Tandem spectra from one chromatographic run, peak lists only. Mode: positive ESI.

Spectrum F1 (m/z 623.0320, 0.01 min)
m_z = [125.9973, 211.9683, 287.9476, 309.1691, 351.9627, 413.9818, 415.9655, 455.9857, 475.9910, 477.9865, 540.0071, 541.0083, 558.0158, 623.0333]
i = [103, 110, 98, 103, 134, 98, 167, 291, 185, 114, 484, 217, 316, 1000]

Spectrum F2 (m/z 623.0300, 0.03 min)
m_z = [287.9493, 290.9213, 311.9569, 333.9482, 413.9777, 455.9874, 457.9861, 475.9990, 477.9871, 479.0022, 540.0018, 541.0024, 558.0198, 623.0317]
i = [135, 184, 155, 170, 181, 184, 225, 255, 388, 124, 1000, 158, 178, 564]

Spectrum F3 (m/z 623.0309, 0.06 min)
m_z = [316.9407, 331.9539, 351.9542, 373.9596, 393.9690, 413.9697, 415.9807, 457.9738, 475.9956, 477.9901, 540.0062, 541.0125, 558.0127, 623.0311]
i = [136, 227, 142, 166, 174, 152, 162, 189, 282, 160, 694, 207, 530, 1000]

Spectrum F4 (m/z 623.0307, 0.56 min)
m_z = [230.9314, 352.9437, 373.9659, 413.9691, 415.9738, 455.9892, 475.9978, 476.9913, 477.9843, 530.4286, 540.0025, 541.0076, 558.0169, 623.0308]
i = [156, 190, 200, 279, 175, 448, 232, 158, 296, 156, 661, 326, 198, 1000]

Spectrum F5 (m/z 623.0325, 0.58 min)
m_z = [245.9363, 287.9400, 289.9430, 351.9604, 385.9448, 393.9731, 395.9896, 411.9827, 413.9753, 475.9986, 477.9867, 540.0092, 558.0116, 623.0297]
i = [191, 175, 243, 330, 157, 169, 229, 250, 270, 297, 447, 949, 353, 1000]

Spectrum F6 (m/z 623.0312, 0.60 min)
m_z = [125.9934, 246.9222, 310.9936, 351.9648, 353.9579, 413.9755, 415.9629, 455.9879, 475.9904, 477.9876, 540.0052, 541.0111, 558.0185, 623.0359]
i = [207, 180, 175, 185, 232, 215, 212, 407, 319, 544, 1000, 217, 359, 796]

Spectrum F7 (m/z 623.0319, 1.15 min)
m_z = [191.9570, 247.9277, 274.9281, 329.1752, 354.9250, 393.9737, 413.9742, 415.9664, 455.9846, 475.9962, 477.9900, 540.0051, 558.0144, 623.0306]
i = [180, 161, 163, 156, 228, 178, 159, 194, 302, 260, 452, 778, 461, 1000]

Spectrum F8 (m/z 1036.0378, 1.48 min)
m_z = [115.0341, 255.1167, 413.2681, 526.5123, 666.7622, 695.9579, 715.7408, 789.6594, 817.9840, 818.1091, 913.7592, 943.9956, 944.0969, 945.9957]
i = [422, 125, 101, 116, 111, 106, 151, 99, 118, 99, 99, 1000, 113, 146]

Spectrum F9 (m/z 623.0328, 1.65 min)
m_z = [185.9566, 311.2983, 351.9537, 372.9391, 413.9808, 415.9749, 455.9767, 475.9888, 477.9871, 478.9866, 540.0079, 540.1239, 558.0125, 623.0341]
i = [241, 166, 196, 155, 302, 203, 295, 295, 222, 177, 1000, 164, 392, 886]

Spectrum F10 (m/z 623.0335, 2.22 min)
m_z = [287.9514, 290.9313, 331.9586, 352.0327, 413.9765, 415.9760, 455.9952, 475.9901, 477.9871, 540.0031, 541.0066, 558.0201, 559.0208, 623.0308]
i = [230, 249, 294, 195, 337, 219, 203, 219, 569, 1000, 291, 219, 246, 903]

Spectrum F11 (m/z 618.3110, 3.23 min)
m_z = [120.0818, 131.0018, 227.0983, 235.0213, 324.1593, 329.1856, 340.1933, 342.1599, 356.2097, 430.2732, 439.2140, 475.9844, 477.9940, 540.0018]
i = [360, 350, 1000, 365, 365, 467, 391, 411, 371, 340, 340, 376, 437, 609]

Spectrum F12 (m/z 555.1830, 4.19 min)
m_z = [181.0073, 183.0805, 227.0568, 299.1467, 383.7488, 384.2123, 403.1386, 419.1403, 445.1268, 463.1349, 464.1420, 473.1159, 481.1486, 504.1713]
i = [127, 154, 143, 150, 123, 147, 152, 230, 210, 1000, 295, 127, 201, 121]

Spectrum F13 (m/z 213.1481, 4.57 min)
m_z = [47.9304, 83.0519, 91.0546, 105.0385, 106.0637, 119.0819, 130.0636, 144.0502, 158.0626, 159.0676, 160.0747, 162.8925, 173.0914, 184.0745]
i = [77, 74, 71, 80, 66, 89, 187, 74, 132, 1000, 131, 82, 76, 82]

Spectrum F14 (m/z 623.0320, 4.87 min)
m_z = [122.9965, 125.9929, 352.9586, 393.9667, 455.9798, 474.9920, 475.9986, 477.9905, 494.0032, 540.0037, 541.0139, 558.0071, 565.1599, 623.0328]
i = [232, 285, 295, 626, 308, 232, 596, 285, 252, 1000, 248, 450, 239, 844]

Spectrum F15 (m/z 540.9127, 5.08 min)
m_z = [153.0014, 200.9536, 202.9534, 210.0683, 352.9467, 354.9453, 355.9482, 379.0318, 380.0350, 381.0322, 382.0357, 444.9248, 538.9165, 540.9098]
i = [234, 102, 118, 443, 658, 589, 100, 1000, 195, 707, 191, 133, 184, 300]

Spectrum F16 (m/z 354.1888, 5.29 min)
m_z = [90.0426, 100.9754, 125.0574, 145.0518, 160.0683, 167.0694, 190.0500, 206.9967, 208.1323, 252.7851, 254.1375, 256.1336, 352.2432, 354.1882]
i = [161, 114, 144, 161, 123, 175, 155, 112, 132, 110, 197, 159, 108, 1000]

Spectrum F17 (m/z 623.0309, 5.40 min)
m_z = [100.9795, 140.0042, 284.9585, 323.1911, 324.2017, 349.9677, 415.9720, 475.9886, 478.0038, 540.0009, 541.0093, 557.8354, 558.0225, 623.0261]
i = [254, 244, 234, 1000, 316, 306, 306, 412, 436, 794, 241, 230, 337, 897]

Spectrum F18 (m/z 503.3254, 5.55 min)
m_z = [171.0446, 204.1070, 243.1540, 244.1686, 246.1794, 248.0605, 260.1655, 261.1707, 286.9686, 337.1206, 357.1289, 374.1065, 385.0002, 486.0204]
i = [140, 120, 117, 1000, 184, 124, 559, 160, 133, 120, 131, 122, 137, 124]

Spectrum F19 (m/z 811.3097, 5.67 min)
m_z = [88.9464, 151.0156, 167.9650, 184.0747, 257.7495, 339.1898, 389.2283, 409.1594, 423.7556, 425.1379, 426.1416, 426.2035, 427.1363, 431.1325]
i = [45, 45, 39, 44, 40, 50, 41, 53, 39, 1000, 383, 43, 256, 44]

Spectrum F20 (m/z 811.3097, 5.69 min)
m_z = [121.0641, 123.1310, 167.8104, 184.0733, 266.8795, 283.1226, 409.1589, 425.0864, 425.1371, 426.1341, 427.1330, 521.6978, 609.9484, 696.9707]
i = [85, 94, 104, 146, 74, 68, 110, 80, 1000, 289, 157, 68, 75, 70]

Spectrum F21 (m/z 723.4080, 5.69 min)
m_z = [121.0663, 126.0353, 336.2162, 356.2393, 368.2053, 372.8735, 385.0198, 409.1619, 410.1616, 411.1721, 542.5284, 628.9410, 641.1386, 720.2634]
i = [123, 125, 117, 137, 100, 131, 125, 1000, 278, 106, 102, 112, 129, 133]

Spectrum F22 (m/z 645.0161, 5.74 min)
m_z = [148.8734, 203.1056, 249.1919, 256.2619, 257.8481, 258.1852, 259.1910, 386.9370, 409.1599, 417.1925, 449.2312, 536.1158, 597.1580, 607.0793]
i = [119, 102, 156, 185, 136, 1000, 364, 109, 126, 113, 109, 111, 122, 122]

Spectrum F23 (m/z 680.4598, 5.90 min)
m_z = [131.0541, 253.1014, 318.8557, 371.0408, 404.2013, 422.7696, 427.0598, 437.2001, 453.1921, 471.0835, 489.1631, 557.0232, 622.0284, 680.4637]
i = [282, 251, 267, 267, 251, 287, 277, 282, 256, 292, 267, 344, 246, 1000]

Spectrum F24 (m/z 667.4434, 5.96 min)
m_z = [102.9365, 193.1180, 260.1676, 335.1896, 336.1964, 337.2311, 351.2715, 353.1991, 359.2156, 371.2077, 372.2518, 533.3075, 631.4192, 632.4240]
i = [131, 123, 143, 583, 216, 226, 127, 1000, 308, 329, 137, 159, 343, 190]

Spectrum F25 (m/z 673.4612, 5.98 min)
m_z = [135.8881, 212.8403, 213.1827, 317.2071, 318.1781, 318.2065, 337.2315, 339.1858, 341.2057, 342.2137, 357.1885, 357.2098, 359.2149, 360.2173]
i = [74, 71, 71, 116, 74, 78, 108, 71, 545, 263, 69, 77, 1000, 153]

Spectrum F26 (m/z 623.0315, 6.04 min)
m_z = [279.1162, 287.9437, 290.0070, 290.9218, 415.9725, 477.9877, 540.0065, 541.0173, 542.0173, 548.6707, 558.0092, 621.1825, 621.3857, 623.0311]
i = [274, 413, 252, 244, 233, 669, 786, 350, 338, 263, 571, 263, 233, 1000]

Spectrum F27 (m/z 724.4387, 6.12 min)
m_z = [119.9795, 296.3303, 312.0033, 313.1736, 313.3568, 350.8308, 355.1894, 437.1937, 437.2794, 438.1067, 438.1976, 438.2648, 439.1982, 687.1862]
i = [29, 78, 30, 34, 133, 32, 33, 1000, 44, 34, 227, 38, 55, 30]

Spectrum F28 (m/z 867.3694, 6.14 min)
m_z = [151.0106, 373.1995, 380.8185, 426.2795, 432.0199, 437.1938, 453.1664, 454.1680, 455.1714, 456.1802, 457.2253, 606.5436, 679.2259, 818.0007]
i = [49, 50, 44, 53, 50, 210, 1000, 391, 147, 53, 47, 62, 48, 51]

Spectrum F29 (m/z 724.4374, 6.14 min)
m_z = [140.0676, 169.0227, 188.0903, 233.1144, 296.3279, 313.3570, 368.2469, 436.3607, 437.1917, 438.1957, 439.2025, 440.1893, 477.5599, 506.1284]
i = [150, 152, 186, 145, 152, 541, 152, 141, 1000, 628, 643, 138, 141, 148]

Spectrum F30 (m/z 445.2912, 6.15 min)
m_z = [86.0984, 112.0747, 119.0871, 130.0842, 132.1044, 168.1368, 169.1412, 185.8750, 186.1495, 187.1535, 214.1453, 215.1509, 307.0824, 314.1925]
i = [25, 43, 37, 26, 29, 21, 28, 23, 1000, 159, 121, 27, 22, 30]

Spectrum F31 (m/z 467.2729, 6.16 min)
m_z = [155.0687, 202.1125, 208.1294, 236.1225, 254.1358, 254.1752, 255.1353, 268.1180, 281.1324, 323.0579, 354.1884, 355.1919, 356.1999, 467.2703]
i = [55, 41, 57, 51, 317, 61, 52, 62, 39, 43, 1000, 192, 71, 568]

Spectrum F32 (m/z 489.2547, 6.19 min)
m_z = [133.1011, 164.9310, 173.0758, 186.0546, 186.1500, 190.0420, 202.0455, 244.0942, 248.9568, 258.1087, 276.1161, 276.1656, 314.2052, 489.2578]
i = [140, 107, 123, 138, 140, 162, 109, 138, 107, 172, 1000, 162, 109, 990]

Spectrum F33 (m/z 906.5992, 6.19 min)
m_z = [186.1494, 214.1464, 215.1447, 216.1447, 399.2844, 400.2843, 427.2805, 445.2898, 446.2931, 467.2720, 467.3409, 468.2744, 489.2563, 490.2525]
i = [275, 266, 80, 96, 233, 144, 106, 561, 102, 1000, 66, 76, 84, 89]

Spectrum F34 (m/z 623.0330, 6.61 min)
m_z = [87.9966, 125.9960, 247.9918, 292.9260, 323.0225, 391.9745, 393.9736, 395.9659, 399.0388, 475.9911, 477.9894, 540.0045, 541.0243, 623.0295]
i = [155, 311, 176, 160, 183, 160, 304, 188, 158, 179, 567, 816, 226, 1000]

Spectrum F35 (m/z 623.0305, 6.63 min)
m_z = [206.9739, 244.9168, 247.9290, 370.1836, 413.9732, 455.9900, 470.2771, 475.9941, 477.9814, 540.0042, 541.0101, 541.0216, 558.0168, 623.0337]
i = [110, 126, 113, 133, 173, 126, 119, 141, 330, 562, 112, 117, 201, 1000]

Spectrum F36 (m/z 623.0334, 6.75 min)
m_z = [290.9154, 329.9637, 352.9431, 355.1485, 393.9632, 413.9744, 437.2005, 475.9870, 477.9874, 540.0009, 558.0201, 621.4137, 621.5056, 623.0395]
i = [340, 403, 450, 340, 361, 576, 382, 497, 408, 833, 686, 414, 377, 1000]

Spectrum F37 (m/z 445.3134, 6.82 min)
m_z = [129.0504, 132.0050, 195.1067, 228.9664, 244.1379, 275.0798, 282.8754, 283.1329, 296.1056, 305.1805, 329.0599, 428.2607, 443.3696, 445.3150]
i = [126, 119, 124, 115, 132, 126, 177, 115, 119, 109, 124, 136, 109, 1000]

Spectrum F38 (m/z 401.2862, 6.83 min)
m_z = [84.0805, 109.0988, 133.0668, 134.0777, 143.1310, 191.8056, 213.0988, 229.1529, 296.2915, 297.2968, 298.2975, 383.3019, 399.1701, 401.2848]
i = [227, 118, 146, 129, 143, 135, 124, 154, 250, 120, 131, 120, 116, 1000]

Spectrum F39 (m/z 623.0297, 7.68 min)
m_z = [118.0928, 157.0250, 189.1116, 203.0522, 261.1371, 322.2408, 400.2710, 477.9996, 612.3029, 619.4427, 620.4345, 621.0450, 621.4482, 623.0330]
i = [151, 162, 157, 162, 182, 168, 185, 185, 171, 325, 197, 157, 282, 1000]

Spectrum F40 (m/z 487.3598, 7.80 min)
m_z = [149.0142, 165.0101, 165.0536, 226.1504, 307.0721, 315.2067, 321.2419, 339.1566, 340.1824, 372.2403, 400.3142, 409.7755, 424.4757, 487.3590]
i = [89, 89, 97, 119, 87, 95, 77, 79, 99, 81, 81, 135, 81, 1000]

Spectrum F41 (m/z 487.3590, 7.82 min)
m_z = [86.0956, 136.0481, 161.0029, 184.0773, 209.8120, 233.1541, 245.9986, 285.1800, 286.1745, 292.1745, 313.0506, 365.0461, 410.7138, 487.3615]
i = [150, 108, 101, 115, 141, 94, 115, 97, 106, 115, 115, 154, 124, 1000]

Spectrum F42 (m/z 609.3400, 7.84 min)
m_z = [136.0783, 169.1133, 185.0143, 189.0103, 261.2365, 283.2765, 290.2112, 291.2099, 309.2043, 321.2421, 322.2440, 384.2285, 385.3319, 609.3383]
i = [79, 75, 79, 80, 79, 71, 87, 85, 76, 76, 101, 72, 80, 1000]

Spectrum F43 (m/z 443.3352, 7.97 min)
m_z = [99.0948, 109.1027, 157.0873, 172.0889, 215.0008, 261.1243, 283.2567, 284.2612, 340.3148, 358.2271, 386.2576, 399.3608, 430.1304, 443.3329]
i = [101, 111, 88, 98, 86, 111, 76, 99, 79, 79, 88, 86, 86, 1000]

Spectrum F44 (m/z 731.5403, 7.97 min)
m_z = [117.1034, 155.0881, 180.0996, 184.0731, 185.0782, 186.0814, 195.0013, 298.3366, 313.3535, 376.2440, 377.2672, 378.2721, 413.2521, 591.5200]
i = [86, 57, 65, 525, 67, 68, 61, 75, 67, 138, 1000, 411, 63, 61]

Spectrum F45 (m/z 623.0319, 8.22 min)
m_z = [157.1097, 267.9525, 287.9430, 315.2107, 353.9733, 366.1335, 391.9727, 466.1614, 477.9815, 540.0056, 541.0107, 558.0181, 621.4279, 623.0332]
i = [232, 239, 214, 246, 250, 254, 236, 229, 364, 1000, 221, 439, 289, 693]

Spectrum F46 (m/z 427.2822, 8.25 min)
m_z = [97.0652, 114.0985, 129.9825, 166.1026, 197.0860, 224.0392, 231.1645, 237.9319, 245.0831, 245.1174, 250.2605, 304.1743, 311.2947, 312.3060]
i = [115, 109, 109, 134, 125, 119, 143, 115, 100, 111, 104, 143, 1000, 145]

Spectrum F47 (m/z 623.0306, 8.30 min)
m_z = [124.1256, 184.0764, 185.0765, 253.1174, 264.2675, 290.9662, 291.2239, 311.9496, 367.8659, 413.9767, 478.9797, 540.0085, 619.4603, 623.0280]
i = [391, 314, 353, 343, 406, 319, 319, 362, 309, 401, 362, 1000, 324, 710]

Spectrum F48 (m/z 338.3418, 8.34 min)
m_z = [150.0935, 152.1067, 164.1049, 170.7951, 174.0553, 182.0788, 194.0858, 195.0907, 209.1473, 224.1276, 225.1306, 226.1371, 322.3477, 336.2513]
i = [136, 276, 125, 117, 119, 117, 136, 142, 165, 1000, 492, 128, 222, 498]

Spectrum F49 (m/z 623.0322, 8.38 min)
m_z = [125.0931, 223.0998, 264.2691, 311.9510, 312.9592, 331.9579, 413.9754, 477.9857, 540.0056, 558.0186, 619.4257, 620.3530, 621.3834, 623.0358]
i = [279, 265, 284, 288, 274, 447, 670, 368, 1000, 340, 330, 307, 270, 656]

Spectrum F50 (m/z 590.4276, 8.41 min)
m_z = [108.0884, 115.0750, 117.0903, 131.0337, 137.1121, 157.1295, 176.1367, 233.1743, 255.1581, 259.0946, 334.2071, 339.3030, 401.2574, 590.4346]
i = [366, 500, 296, 301, 356, 296, 356, 468, 324, 306, 472, 324, 342, 1000]

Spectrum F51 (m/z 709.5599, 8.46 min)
m_z = [79.0101, 174.8879, 184.0767, 326.0739, 333.2417, 339.3402, 351.2492, 353.2665, 353.3098, 354.2706, 355.2682, 379.2822, 380.2856, 669.4712]
i = [57, 47, 163, 54, 51, 55, 69, 1000, 113, 289, 60, 816, 333, 47]

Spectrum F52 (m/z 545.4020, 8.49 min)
m_z = [125.1289, 170.1129, 207.1316, 254.2797, 261.1726, 304.1536, 348.1633, 363.2335, 364.1054, 436.2164, 462.2771, 503.3117, 525.5285, 545.4002]
i = [120, 116, 124, 122, 145, 104, 108, 104, 94, 100, 98, 108, 114, 1000]

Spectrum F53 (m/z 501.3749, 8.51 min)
m_z = [163.1160, 165.0895, 169.0463, 175.9620, 180.0409, 199.0975, 248.1297, 265.1452, 331.2125, 349.7263, 418.9857, 441.2960, 444.2826, 501.3759]
i = [75, 100, 90, 82, 75, 72, 81, 82, 79, 69, 79, 69, 71, 1000]

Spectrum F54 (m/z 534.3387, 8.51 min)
m_z = [119.1016, 127.1246, 279.1499, 335.2148, 363.1689, 365.1832, 366.1487, 368.2323, 403.1794, 422.2126, 422.2441, 423.2109, 532.5097, 534.3379]
i = [102, 96, 119, 117, 161, 101, 102, 94, 111, 423, 156, 166, 101, 1000]

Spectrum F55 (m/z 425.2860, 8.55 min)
m_z = [161.1319, 163.1160, 168.9842, 182.1917, 184.0844, 195.8182, 208.1799, 239.1075, 273.0756, 299.1852, 301.1379, 423.2280, 423.2576, 425.2853]
i = [66, 82, 78, 72, 90, 81, 86, 81, 81, 72, 118, 81, 140, 1000]

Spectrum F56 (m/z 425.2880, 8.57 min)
m_z = [83.0593, 99.1226, 116.0474, 196.1077, 223.1267, 279.1534, 282.1304, 282.1805, 283.2601, 309.1627, 327.3098, 339.2633, 367.3442, 425.2874]
i = [16, 15, 17, 14, 11, 12, 16, 12, 11, 11, 11, 13, 11, 1000]

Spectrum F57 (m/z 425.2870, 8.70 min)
m_z = [107.9681, 109.1071, 133.0668, 144.0910, 159.0241, 194.0475, 197.0971, 208.1742, 217.1192, 234.0597, 264.2688, 363.2485, 423.2738, 425.2853]
i = [86, 86, 93, 101, 75, 87, 70, 96, 93, 73, 86, 70, 86, 1000]

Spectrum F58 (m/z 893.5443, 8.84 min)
m_z = [110.1018, 117.0883, 214.1389, 230.1349, 504.3242, 562.4653, 612.3274, 616.1603, 617.5179, 629.5428, 838.5225, 856.5024, 859.5710, 893.5407]
i = [133, 128, 138, 147, 190, 143, 128, 128, 135, 197, 138, 133, 150, 1000]

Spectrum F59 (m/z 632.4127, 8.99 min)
m_z = [237.0741, 278.1948, 279.1600, 324.2566, 348.1414, 460.2719, 572.3958, 573.3944, 574.3943, 575.3467, 584.2071, 629.4130, 630.4128, 632.4146]
i = [140, 119, 119, 127, 152, 315, 348, 217, 148, 137, 119, 171, 194, 1000]

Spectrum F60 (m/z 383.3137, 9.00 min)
m_z = [79.0543, 84.0824, 91.0567, 95.0875, 121.1037, 140.0702, 145.0997, 207.9850, 215.0446, 237.1537, 250.0592, 256.1692, 324.3325, 383.3129]
i = [74, 74, 100, 72, 91, 101, 87, 83, 103, 72, 118, 71, 124, 1000]

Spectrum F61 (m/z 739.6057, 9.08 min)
m_z = [119.0842, 120.9658, 131.0907, 155.1822, 164.0057, 184.0723, 185.0770, 300.2314, 381.2959, 395.2755, 577.5187, 598.4907, 603.5408, 736.5945]
i = [173, 259, 173, 185, 358, 490, 157, 165, 1000, 165, 267, 175, 190, 183]

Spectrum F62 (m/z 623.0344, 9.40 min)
m_z = [87.0445, 264.2680, 265.2741, 308.1528, 393.9615, 457.9814, 465.2563, 475.9958, 477.9884, 504.3019, 540.0086, 541.0008, 558.0239, 623.0284]
i = [198, 755, 283, 432, 179, 239, 196, 275, 275, 188, 440, 266, 304, 1000]

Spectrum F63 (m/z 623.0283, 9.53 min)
m_z = [97.0848, 264.2690, 265.1550, 265.2741, 267.1461, 269.9472, 351.9663, 455.9898, 475.9912, 519.9880, 540.0034, 620.4203, 621.3967, 623.0344]
i = [182, 684, 219, 314, 194, 228, 191, 217, 399, 274, 661, 222, 365, 1000]

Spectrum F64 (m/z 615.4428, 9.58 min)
m_z = [87.0443, 132.0072, 151.0840, 182.8899, 211.1011, 214.1390, 229.1558, 281.1194, 346.9399, 377.2392, 401.0904, 406.3667, 502.5666, 615.4476]
i = [123, 98, 127, 98, 98, 107, 100, 98, 122, 120, 109, 118, 118, 1000]

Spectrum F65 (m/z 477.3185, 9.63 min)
m_z = [135.1201, 137.0145, 153.0540, 207.0543, 236.1720, 243.2442, 305.1787, 307.0829, 311.2925, 313.3007, 365.1976, 366.1991, 417.2884, 477.3184]
i = [183, 158, 377, 160, 176, 172, 144, 140, 187, 149, 368, 214, 194, 1000]

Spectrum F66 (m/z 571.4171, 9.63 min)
m_z = [89.0627, 110.0580, 113.0646, 116.0174, 177.1136, 181.0585, 205.1245, 237.1658, 300.2968, 303.1281, 313.1388, 403.1954, 569.3816, 571.4166]
i = [129, 140, 144, 142, 184, 131, 146, 142, 131, 146, 165, 189, 180, 1000]

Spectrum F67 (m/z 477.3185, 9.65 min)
m_z = [121.0271, 148.9804, 153.0540, 161.1367, 236.1323, 305.1770, 311.2928, 361.1887, 365.1926, 366.1994, 371.2711, 421.3205, 475.3262, 477.3195]
i = [93, 74, 439, 81, 120, 71, 197, 74, 345, 107, 76, 100, 153, 1000]

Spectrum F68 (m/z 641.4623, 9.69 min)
m_z = [234.1500, 262.1428, 278.1398, 280.1553, 281.1360, 283.2613, 289.1991, 298.1661, 300.1797, 410.2964, 477.3160, 478.3217, 584.3881, 586.4060]
i = [596, 478, 396, 866, 391, 355, 235, 967, 251, 443, 1000, 653, 394, 353]

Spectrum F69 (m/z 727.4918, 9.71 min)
m_z = [184.0737, 203.1258, 251.1921, 304.1479, 324.1789, 361.2072, 384.2093, 388.2492, 389.2487, 589.5214, 627.5388, 667.4661, 685.4400, 727.4863]
i = [1000, 270, 199, 278, 355, 224, 210, 531, 622, 219, 307, 219, 463, 824]

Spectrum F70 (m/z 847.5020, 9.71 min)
m_z = [184.0725, 283.2619, 283.9896, 372.2571, 429.2852, 430.7156, 591.8174, 674.3809, 756.2645, 785.5723, 807.9953, 844.5379, 845.5331, 847.5013]
i = [46, 16, 21, 20, 16, 16, 17, 23, 17, 19, 27, 20, 16, 1000]

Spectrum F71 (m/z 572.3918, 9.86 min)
m_z = [177.0891, 202.1269, 209.1131, 248.1271, 288.1192, 400.2497, 458.2977, 460.2753, 461.2688, 462.2938, 512.3749, 513.3663, 569.4288, 572.3892]
i = [474, 286, 149, 227, 192, 215, 239, 344, 251, 155, 346, 155, 149, 1000]

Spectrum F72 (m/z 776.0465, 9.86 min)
m_z = [99.0798, 117.0911, 118.0950, 157.1031, 175.1331, 176.1306, 184.0737, 186.1254, 215.1420, 233.1770, 244.1658, 291.2181, 633.5839, 693.9958]
i = [396, 1000, 313, 311, 925, 290, 948, 899, 484, 868, 321, 332, 417, 339]

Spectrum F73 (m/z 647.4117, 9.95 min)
m_z = [219.1418, 235.1322, 236.1361, 250.2602, 253.1426, 263.1240, 264.2642, 281.1382, 336.2234, 475.2711, 476.2598, 587.3902, 631.6208, 647.4147]
i = [125, 404, 166, 120, 226, 270, 234, 150, 124, 219, 171, 178, 152, 1000]

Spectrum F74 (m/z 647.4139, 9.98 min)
m_z = [189.1279, 235.1322, 236.1351, 262.2531, 263.1283, 264.2693, 281.1422, 282.2773, 299.1415, 312.3275, 345.1908, 587.4064, 645.4855, 647.4139]
i = [224, 285, 201, 203, 281, 209, 250, 184, 171, 272, 186, 244, 186, 1000]

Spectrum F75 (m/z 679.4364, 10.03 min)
m_z = [109.1028, 117.0903, 170.1526, 201.1698, 237.0762, 269.1476, 338.3414, 353.2054, 538.5582, 577.4623, 578.4669, 631.3958, 677.4123, 679.4332]
i = [163, 96, 171, 108, 116, 94, 220, 137, 90, 180, 138, 102, 567, 1000]

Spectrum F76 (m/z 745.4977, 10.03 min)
m_z = [181.2001, 184.0730, 185.0737, 265.2485, 311.2909, 379.2231, 492.3425, 573.3456, 603.5340, 604.5346, 605.5433, 663.4866, 685.4721, 745.4963]
i = [147, 829, 217, 153, 182, 225, 147, 195, 1000, 619, 311, 180, 365, 814]

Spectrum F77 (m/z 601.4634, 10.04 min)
m_z = [87.0444, 163.1488, 206.0569, 210.9912, 252.2718, 260.1612, 269.0237, 322.1618, 421.2561, 433.3774, 511.3925, 586.5049, 597.5907, 601.4648]
i = [133, 67, 69, 84, 67, 76, 101, 81, 88, 81, 71, 71, 70, 1000]

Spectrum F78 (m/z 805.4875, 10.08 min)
m_z = [149.0637, 175.1326, 184.0732, 415.1754, 416.1770, 471.2378, 472.2411, 527.2993, 528.3016, 581.2348, 620.2902, 675.3518, 676.3529, 732.4085]
i = [197, 289, 268, 954, 310, 942, 404, 1000, 346, 207, 240, 329, 203, 185]

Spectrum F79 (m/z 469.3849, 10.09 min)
m_z = [121.0314, 149.8892, 212.2349, 230.2495, 254.7393, 266.2857, 298.0687, 308.8201, 377.4555, 403.3709, 425.3900, 427.3561, 441.2792, 469.3865]
i = [27, 36, 36, 28, 28, 36, 29, 31, 40, 34, 27, 39, 30, 1000]

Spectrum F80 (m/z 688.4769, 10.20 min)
m_z = [87.0421, 213.7783, 242.2849, 251.0959, 258.9861, 290.1362, 308.1504, 446.6907, 516.3298, 517.3350, 549.4894, 628.4477, 686.4451, 688.4749]
i = [180, 102, 128, 164, 115, 141, 167, 97, 102, 119, 220, 237, 166, 1000]

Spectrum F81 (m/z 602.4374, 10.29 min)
m_z = [133.0844, 179.0677, 225.0760, 227.0934, 265.1225, 360.1908, 376.1722, 378.1899, 488.2957, 489.2999, 490.3139, 491.3244, 600.4249, 602.4379]
i = [62, 88, 153, 60, 61, 50, 71, 70, 132, 125, 359, 65, 268, 1000]

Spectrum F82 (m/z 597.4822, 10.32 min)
m_z = [86.0846, 165.1263, 190.0888, 190.1235, 192.1425, 208.0710, 262.1065, 264.1233, 265.1267, 310.3094, 311.3098, 312.3318, 376.1709, 488.2946]
i = [236, 292, 239, 233, 475, 230, 546, 1000, 568, 270, 242, 373, 270, 801]

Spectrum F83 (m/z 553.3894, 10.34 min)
m_z = [156.0775, 264.2695, 282.2873, 295.2717, 296.2607, 298.3455, 311.2880, 349.2323, 385.1587, 433.3524, 505.3784, 550.6330, 551.6313, 553.3885]
i = [121, 411, 203, 141, 194, 137, 124, 126, 135, 128, 128, 1000, 563, 294]

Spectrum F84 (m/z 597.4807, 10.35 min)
m_z = [184.0722, 192.1376, 193.1405, 221.1448, 225.0700, 236.1299, 249.0733, 264.1216, 265.1263, 310.3119, 311.3141, 312.3293, 488.2970, 595.3781]
i = [130, 200, 117, 197, 144, 267, 124, 1000, 137, 172, 162, 134, 352, 124]

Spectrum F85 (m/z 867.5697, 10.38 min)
m_z = [200.1639, 214.1430, 328.2106, 381.2748, 399.2879, 413.3036, 427.2848, 441.2973, 541.3440, 626.4369, 627.4435, 654.4357, 754.4823, 839.5684]
i = [543, 442, 459, 401, 601, 571, 534, 571, 455, 1000, 569, 333, 337, 530]

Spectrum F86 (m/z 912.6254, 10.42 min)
m_z = [395.2998, 399.2823, 441.3010, 541.3374, 608.4193, 612.4251, 626.4329, 754.4791, 839.5675, 840.5786, 867.5577, 868.5751, 909.5696, 912.6219]
i = [240, 308, 238, 187, 212, 196, 438, 346, 1000, 550, 244, 228, 324, 295]

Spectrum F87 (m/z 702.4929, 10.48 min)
m_z = [157.1227, 177.1167, 184.0719, 185.0777, 206.1410, 215.1419, 331.2340, 339.2923, 402.2896, 563.5086, 564.5056, 605.5493, 700.5313, 702.5034]
i = [281, 150, 1000, 133, 183, 117, 125, 164, 136, 429, 136, 117, 133, 326]

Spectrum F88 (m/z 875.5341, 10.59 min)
m_z = [125.0688, 131.0703, 182.8981, 222.1568, 242.2873, 276.1557, 549.7621, 590.3587, 761.4567, 866.7957, 869.0621, 873.0841, 873.5834, 875.5331]
i = [48, 57, 48, 42, 54, 61, 43, 42, 44, 45, 43, 42, 122, 1000]

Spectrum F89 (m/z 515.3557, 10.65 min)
m_z = [123.0804, 155.0732, 218.1366, 280.8595, 319.7973, 336.8034, 377.2122, 383.8546, 426.8137, 469.3081, 500.3854, 513.4628, 513.5529, 515.3527]
i = [122, 126, 145, 154, 117, 119, 117, 154, 135, 142, 133, 147, 133, 1000]

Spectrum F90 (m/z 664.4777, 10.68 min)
m_z = [203.1217, 264.2680, 265.2739, 283.2100, 324.1440, 334.1982, 441.2253, 493.3345, 495.2722, 552.3531, 558.5548, 661.4653, 662.4995, 664.4747]
i = [163, 470, 215, 161, 163, 152, 186, 173, 169, 209, 155, 255, 340, 1000]

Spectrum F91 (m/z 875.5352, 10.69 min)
m_z = [87.0427, 117.0949, 157.1174, 170.1103, 218.9245, 233.1765, 263.0231, 321.1335, 515.1089, 738.5201, 789.4490, 872.5858, 873.5829, 875.5345]
i = [102, 87, 83, 90, 76, 88, 77, 108, 83, 116, 90, 83, 134, 1000]

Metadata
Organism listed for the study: Homo sapiens
Instrument: maXis
Preparation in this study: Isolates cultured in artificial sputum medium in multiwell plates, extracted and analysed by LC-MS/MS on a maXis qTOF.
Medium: artificial sputum medium
Material: culture
Project: CF Strains ASM Media
Tags: Cystic Fibrosis, isolates, pathogen
